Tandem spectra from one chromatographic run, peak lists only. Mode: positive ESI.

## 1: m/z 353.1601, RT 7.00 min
227.1071 46
237.1421 731
238.0761 75
239.0811 48
297.1091 72
305.1710 436
306.1701 52
307.1771 53
309.1780 53
317.1750 109
322.1771 44
323.1741 107
324.3941 66
325.1511 999
326.1100 146
334.2081 78
335.1551 533
336.1691 94

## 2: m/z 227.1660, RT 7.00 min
86.1131 999
113.0100 36
136.1280 124
143.0181 59
153.0521 165
154.1071 95
171.1010 82
181.1451 276
182.1011 86
183.1131 68
199.1770 883
200.1160 171
201.1471 58
209.0650 62
210.0521 226
211.0810 34

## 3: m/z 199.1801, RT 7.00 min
68.0460 45
86.0811 362
131.1090 45
136.0711 474
137.0571 40
153.0991 999
154.0971 199
155.0500 33
171.1331 371
172.1120 31
181.1731 144

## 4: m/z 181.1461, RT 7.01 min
68.0240 40
70.0360 37
86.0761 152
113.0381 381
125.1080 903
136.0581 63
153.0551 999
153.9541 41

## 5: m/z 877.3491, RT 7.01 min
387.1511 95
406.2241 39
415.2310 71
463.2050 205
560.2260 38
640.2640 49
730.2731 293
731.3361 47
849.3810 999
850.3710 244

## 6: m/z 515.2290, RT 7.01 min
401.9790 157
449.1711 211
450.1400 241
466.1811 186
468.1081 165
469.1490 170
472.2131 147
478.2881 262
479.1840 332
480.0811 200
486.4081 167
487.1651 162
491.4131 195
496.2691 523
497.1610 999
498.1490 731
506.2301 329
506.8600 174

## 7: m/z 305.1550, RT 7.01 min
109.1010 44
139.0921 89
152.0931 134
153.0341 213
167.1331 144
179.1991 50
180.1001 999
181.1140 93
195.1181 165
208.1081 129
221.1801 31
235.0791 115
249.1331 40
259.0390 50
277.1651 500
278.1001 145
287.0721 32

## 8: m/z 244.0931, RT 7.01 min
171.0441 125
197.2261 35
198.0951 999
199.0641 126

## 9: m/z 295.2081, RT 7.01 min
135.1391 31
138.0691 35
151.1441 722
152.1710 98
180.1141 40
198.1391 999
199.0290 98
213.0700 34
219.1240 248
220.1201 49
226.1351 78
249.1941 91
253.0731 253
267.1530 980
268.1171 225
277.1280 52

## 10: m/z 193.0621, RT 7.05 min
109.0320 124
163.9651 139
173.9940 116
186.8251 221
187.9990 713
188.9760 873
190.1681 999

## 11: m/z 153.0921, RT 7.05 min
82.0410 226
84.0910 245
111.1141 59
125.1341 999
126.1441 93
135.9281 35
138.0531 56

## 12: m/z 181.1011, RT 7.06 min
113.1101 102
125.0361 999
125.9281 74
153.0881 800
154.0290 82

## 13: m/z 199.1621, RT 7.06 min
67.9501 92
86.1110 597
87.1131 44
113.9980 56
136.1720 516
143.0531 74
153.1401 999
154.0541 274
170.0601 53
171.0931 602
172.0801 106
181.1910 154

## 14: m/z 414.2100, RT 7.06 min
297.1951 108
299.1920 134
323.1070 103
354.2281 136
367.1451 168
368.1391 151
369.1880 288
370.1591 131
378.1920 512
379.1251 119
385.2780 151
386.2071 999
387.2111 222
395.1671 376
396.1781 830
397.1360 839
398.1911 169
404.1380 102

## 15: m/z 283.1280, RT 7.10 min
167.0401 30
195.0601 39
211.1190 219
212.1191 39
223.1281 101
235.1051 155
236.0901 57
237.1391 31
239.1071 999
240.0720 179
247.0741 215
248.0721 46
265.0950 215
266.0390 41

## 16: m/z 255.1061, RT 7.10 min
142.0450 470
188.0591 190
195.1721 263
198.1240 566
207.9900 185
209.0991 318
210.0570 262
211.0510 133
212.1470 136
214.0750 184
226.0661 504
227.1250 999
228.1121 202
236.1230 130
237.0830 273
238.1230 279
239.2161 209
247.0311 127

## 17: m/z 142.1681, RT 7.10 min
68.9551 144
70.0401 91
71.9890 163
74.0530 999
86.0591 869
100.0440 420
107.0520 256
114.0590 92
124.0240 89
137.0560 113

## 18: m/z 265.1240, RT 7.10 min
167.0300 338
169.0491 230
193.0260 115
194.9911 262
206.1600 139
208.1210 107
211.0830 298
219.0220 262
220.1181 173
221.2371 189
222.2031 660
223.1361 999
223.9790 116
235.0920 915
236.1031 700
237.0490 652
247.0801 774
248.0270 141

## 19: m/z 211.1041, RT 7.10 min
167.0390 91
169.1061 724
170.1350 78
182.1170 62
193.0851 999
194.0711 190
205.1581 318
206.0751 205
207.1740 127

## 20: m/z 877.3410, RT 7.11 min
387.2281 85
406.1801 42
415.1711 90
463.1871 124
560.2510 39
640.2551 41
730.3030 308
731.2930 40
849.3560 999
850.3630 189

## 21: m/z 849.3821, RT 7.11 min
378.1031 57
387.2331 395
388.2261 85
406.1901 185
407.1371 55
444.1910 50
463.2101 439
464.2310 153
560.2681 74
612.2141 216
613.2451 98
674.2090 52
702.3541 129
703.3450 98
730.2860 999
731.3481 404
821.4120 57
832.3171 70

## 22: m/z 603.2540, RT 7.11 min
189.1311 87
290.1301 50
318.1241 219
319.1651 50
330.1060 33
387.2331 555
388.1901 102
415.1731 999
416.0911 216
506.2461 228
507.1741 51
528.1990 34
585.2211 39

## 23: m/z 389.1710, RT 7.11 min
246.1941 44
255.1131 41
323.2020 78
324.1851 31
341.1511 999
342.1251 251
343.1501 47
353.1740 154
354.2120 38
360.1530 33
361.1280 43
370.1271 48
371.2201 335
372.1610 96

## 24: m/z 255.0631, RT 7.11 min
184.0781 999
185.1170 133
202.0510 31
210.0761 270
211.1461 39
212.0691 358
212.9700 63
228.1210 36
238.0281 239
239.1151 34

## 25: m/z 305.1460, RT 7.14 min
109.0421 49
125.0650 45
139.0551 99
152.1181 141
153.0681 168
167.1071 120
179.2131 63
180.1460 999
181.1381 70
195.1041 190
208.0781 91
221.1581 34
235.0921 100
249.1221 45
259.1970 63
277.0821 518
278.1111 94

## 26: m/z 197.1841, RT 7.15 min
70.0001 194
72.0521 636
124.0921 117
141.1771 212
152.1511 35
153.1720 31
169.1421 999
170.1541 104
171.0971 72
180.1271 103

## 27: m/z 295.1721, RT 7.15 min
151.1461 680
152.1601 68
165.0291 32
180.0950 35
198.1140 715
198.9821 46
213.1500 58
219.2161 204
223.1160 31
226.0941 45
249.1100 35
253.1171 262
267.1421 999
268.1161 196

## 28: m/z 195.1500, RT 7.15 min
115.1200 70
134.1260 53
136.0841 50
141.0580 43
147.1560 62
149.1180 119
153.0261 104
166.0321 230
167.0661 999
167.9960 408
169.0741 95
176.1050 62
177.0481 444
179.0420 60
185.0330 105
190.0210 188
191.0180 91
192.1341 99

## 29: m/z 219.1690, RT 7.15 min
166.9410 999

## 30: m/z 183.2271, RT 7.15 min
69.9701 84
126.9791 62
138.1351 890
139.1711 47
141.9940 62
155.1901 999
156.0891 123
166.0441 72
167.0910 782
168.1250 665
169.0400 181
177.0771 41
178.0731 185
178.9400 123

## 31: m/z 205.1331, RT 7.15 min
150.0311 457
192.1500 465
199.8241 584
201.1530 418
201.9890 999

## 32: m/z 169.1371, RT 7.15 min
124.1111 588
141.1091 999

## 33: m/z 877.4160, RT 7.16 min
387.1841 74
406.2071 58
415.1601 92
463.2131 159
464.1821 38
560.2350 36
640.2581 46
730.3240 346
731.3461 92
849.3560 999
850.3220 305
851.0681 43

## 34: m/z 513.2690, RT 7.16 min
259.2031 173
369.1741 184
397.0681 90
405.3221 120
447.1521 158
450.1351 146
451.2041 89
452.9980 106
454.1691 96
459.2820 93
468.1140 137
469.1481 234
470.2161 159
477.1761 543
478.1501 179
485.2100 89
495.2431 999
496.2141 619

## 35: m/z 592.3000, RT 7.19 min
268.0630 64
311.2421 107
325.2000 88
339.2071 125
368.2371 75
382.2271 143
393.1941 117
396.2211 192
450.2391 241
464.2961 173
479.2461 266
521.3151 348
522.2810 82
547.2911 128
564.3530 999
565.3331 279
574.3000 944
575.2560 330

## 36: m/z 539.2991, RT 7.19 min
197.1070 30
226.0831 34
254.1601 88
255.2060 42
272.1680 166
273.1451 33
329.1831 431
330.3221 43
377.1310 40
392.8391 34
436.2451 127
452.1851 131
453.2640 36
464.2521 999
465.1931 218
521.2491 138
522.2870 114

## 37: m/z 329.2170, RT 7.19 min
127.0590 99
155.1471 282
175.0580 35
226.0770 219
227.1280 124
254.1701 999
255.1120 167
311.1701 111
312.1280 68

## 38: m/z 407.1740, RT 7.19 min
263.1221 119
264.0950 33
341.1301 54
371.1451 49
388.1750 43
389.1830 999
390.1350 104

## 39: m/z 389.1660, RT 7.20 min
341.1421 999
342.1380 242
371.1620 101

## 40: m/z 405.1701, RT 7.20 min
278.2061 122
316.3071 129
327.2330 157
333.0680 129
339.1750 248
341.0211 129
346.2371 306
357.1250 562
358.2231 128
359.1880 239
360.0840 416
361.1100 167
362.0421 139
363.2370 118
377.0951 492
378.1351 442
387.2101 999
388.1331 924

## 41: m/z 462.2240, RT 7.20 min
318.2081 137
396.1771 407
397.1561 82
408.2010 50
426.2010 259
427.2170 46
443.4980 37
444.2220 999
445.1671 152

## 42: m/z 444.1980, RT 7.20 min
331.1161 35
396.2081 999
397.2110 71
408.1931 343
409.1781 69
426.2300 726
427.1690 112

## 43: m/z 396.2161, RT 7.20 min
164.1141 240
188.0571 43
210.1071 262
211.1321 47
237.2271 44
283.1341 999
284.1031 197
350.1861 228
351.1481 69
378.2121 32

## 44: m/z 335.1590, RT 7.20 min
151.1421 64
169.0790 176
180.0871 432
182.1501 469
183.1140 89
194.0891 999
195.1831 84
197.1081 188
210.0481 178
225.1681 293
237.0680 119
239.1451 153
251.0971 290
279.1971 73
289.1081 131
307.1691 650
308.1220 111
317.1811 255

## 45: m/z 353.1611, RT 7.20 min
209.0991 56
237.1271 185
239.1151 72
279.1281 45
297.0840 67
305.1200 93
306.1520 74
307.0670 86
308.2241 94
309.0311 44
310.1690 44
323.1620 173
324.2251 71
325.2031 999
326.1561 185
334.1261 97
335.1631 571
336.1121 93

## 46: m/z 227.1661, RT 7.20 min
68.0001 47
86.0650 999
114.0750 37
136.1481 161
153.0701 143
153.9931 37
171.0751 148
181.1581 220
182.1991 61
192.1440 30
199.1581 963
200.1361 126
209.1091 47
210.1501 102

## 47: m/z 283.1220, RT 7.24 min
195.1171 33
211.1480 223
212.1171 36
223.1181 101
235.1301 164
236.1491 52
239.1130 999
240.0650 178
247.0830 214
248.0231 45
265.1041 243
266.1010 46

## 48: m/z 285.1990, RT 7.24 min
211.0881 41
212.1021 215
223.0901 45
224.0501 94
236.0691 207
239.1251 127
240.1561 999
248.1161 261
254.1080 39
266.0681 248

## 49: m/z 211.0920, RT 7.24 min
166.9811 120
169.0960 528
170.0591 59
182.1681 37
183.0010 55
193.0621 999
194.0990 86
205.0971 353
206.1481 354
207.1230 189

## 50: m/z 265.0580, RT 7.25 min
167.0491 226
169.0111 179
185.2061 104
195.0741 410
206.0371 144
208.9821 133
211.1090 382
219.1540 117
222.0401 830
223.0620 999
223.9751 122
235.0421 924
236.0871 591
237.1411 580
238.0871 145
246.1221 100
247.0881 749
248.0471 120

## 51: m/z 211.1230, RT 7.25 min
167.0850 82
169.0750 682
170.0271 158
193.0511 999
194.0711 145
194.9701 41
205.0011 136
206.1031 338
207.0131 142

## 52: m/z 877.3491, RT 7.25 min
387.2101 62
406.2470 43
415.1801 51
463.2391 102
560.2430 31
640.2111 42
702.2700 39
730.2770 295
731.2961 65
849.3470 999
850.3350 182

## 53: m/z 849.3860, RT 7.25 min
290.1011 43
387.1831 328
388.2910 82
406.1301 144
407.2101 81
463.1701 540
464.2161 105
560.2290 108
612.2181 176
613.1251 89
673.2861 82
674.2711 48
702.3320 233
703.3540 122
730.2781 999
731.2850 445
822.3400 72
831.1401 81

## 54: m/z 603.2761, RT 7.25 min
189.0030 89
290.0630 51
318.1290 157
387.2391 397
388.3551 83
415.1811 999
416.1831 179
500.3010 34
506.1611 279
507.1261 45
516.2160 69

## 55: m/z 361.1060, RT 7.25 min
144.0950 758
195.0560 155
202.1001 98
217.0731 128
229.1081 281
271.1230 654
272.0040 92
314.1160 90
315.1250 251
316.1490 118
317.1950 485
318.1261 97
325.1731 214
331.1451 100
333.1931 719
342.1851 183
343.1100 999
344.0710 270

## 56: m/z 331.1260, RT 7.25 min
137.0360 96
202.0741 77
218.0781 260
234.9980 102
245.1071 999
246.0431 421
247.1991 87
254.0330 93
267.0760 111
284.1811 163
285.1080 80
286.1031 243
287.0930 170
303.2001 400
304.1320 132
312.1050 90
313.1990 691
314.2621 304

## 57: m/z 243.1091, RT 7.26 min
82.9920 31
110.0241 85
169.9370 54
172.0801 999
173.0601 124
197.1041 68
198.1751 454
199.1060 616
200.0921 940
201.1120 227
213.9980 58
215.0111 121
216.0850 343
225.9981 198
237.9360 33
240.0080 30

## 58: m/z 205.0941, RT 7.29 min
145.9510 381
163.0901 529
177.9930 999
195.9550 590
201.0470 881

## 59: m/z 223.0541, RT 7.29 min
178.1491 68
181.1371 999
182.1541 186
194.0660 30
195.1301 688
196.0620 97
203.9871 39

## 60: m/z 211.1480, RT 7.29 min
86.1130 31
113.9800 67
140.1341 54
152.0180 47
167.0890 116
167.9831 33
169.0651 926
170.1050 257
181.1111 120
183.0921 173
184.0690 147
187.9530 31
193.1010 999
194.0711 260
195.0940 171

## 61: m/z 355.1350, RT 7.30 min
148.0981 146
180.9641 140
231.0721 145
239.0460 523
259.1281 999
270.9850 329
289.1611 238
296.1250 903
307.1290 652
308.1541 168
309.1521 291
310.1731 134
325.0911 144
326.2191 207
327.1280 524
336.2851 178
337.1241 645
338.1190 133

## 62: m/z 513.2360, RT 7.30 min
259.1100 82
301.0930 70
313.1120 95
331.1880 78
336.0621 81
349.1541 67
367.2201 93
385.0981 81
405.1490 171
447.1980 341
453.1720 120
454.0260 95
459.1861 99
468.2960 75
477.1591 763
478.2451 246
495.2100 999
496.2021 612

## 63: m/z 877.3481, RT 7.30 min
387.1951 54
415.2411 77
463.1931 169
640.2180 52
730.2711 286
731.3231 58
849.3110 999
850.3680 353
851.2551 44

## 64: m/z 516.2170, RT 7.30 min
369.2030 112
384.0661 153
426.1390 123
449.2931 197
450.1461 242
455.1631 93
468.1581 85
469.2191 87
472.2021 87
480.3130 219
486.1871 138
487.2211 181
488.2761 261
492.5580 92
497.2391 528
498.2331 999
499.2080 170
506.8470 86

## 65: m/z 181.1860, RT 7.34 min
68.0401 49
70.0681 117
153.1481 999

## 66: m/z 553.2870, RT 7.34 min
189.0251 297
268.0781 33
286.0871 565
287.1631 55
296.1781 44
343.0900 999
344.1530 238
456.2630 49
466.2151 686
467.1420 125
535.2531 349
536.1950 109

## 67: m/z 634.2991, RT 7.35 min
489.1611 158
491.2731 173
502.0720 197
519.3360 188
567.1480 227
568.3461 166
569.1010 135
587.1771 232
590.1260 135
592.2541 145
597.2501 313
598.2690 188
599.6841 193
611.4321 177
615.2500 999
616.1450 982
617.1010 881
624.3921 167

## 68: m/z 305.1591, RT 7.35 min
109.0510 46
125.1211 40
152.1641 151
153.0590 122
167.1471 155
180.0851 999
181.1211 172
195.1111 306
196.0491 37
197.0681 44
208.1601 118
209.1530 278
235.1020 77
236.1871 32
237.1501 547
259.0651 32
277.1271 602
278.0271 101

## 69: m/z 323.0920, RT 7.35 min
276.1500 102
277.1080 82
278.0590 75
279.1851 35
280.1090 51
292.0751 39
293.1041 49
294.1281 104
295.1711 999
296.0721 182
304.1891 90
305.1360 350
306.1470 132

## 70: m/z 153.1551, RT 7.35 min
68.0021 63
70.0431 999
86.0991 564
111.1491 53
124.0761 868
125.1171 39
126.1691 51
136.1591 33

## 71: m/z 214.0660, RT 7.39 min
154.0951 213
168.1141 999
170.0811 63
172.0431 33
196.0921 156

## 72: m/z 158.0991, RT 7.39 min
117.0451 157
118.0190 39
130.1061 277
131.1410 53
132.0441 64
141.1121 84
143.0631 999
144.0141 111

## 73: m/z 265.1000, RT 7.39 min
167.0191 405
169.0111 270
195.0801 421
206.0860 135
208.1310 129
211.1121 490
219.1531 177
221.1421 171
222.1151 821
223.0731 894
224.0831 168
235.0520 960
236.0801 903
237.0681 999
238.1221 220
246.1760 140
247.1291 739
248.1311 188

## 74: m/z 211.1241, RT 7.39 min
167.0941 173
169.1181 607
170.0720 141
183.1361 45
193.1161 999
194.0751 184
194.9731 35
205.0511 298
206.0791 211
207.0810 147

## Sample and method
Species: Trichophyton erinacei
MS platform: Orbitrap Fusion
Study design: Culture broth extracts of the dermatophyte Trichophyton erinacei type strain were profiled by LC-MS and molecular networking to detect beta-lactam antibiotics. A pure penicillin G standard was run for comparison.
Strain: IMI 101051
Material: culture broth extract
Extract: HP-20 resin, acetone eluate
Medium: Sabouraud dextrose broth
Study: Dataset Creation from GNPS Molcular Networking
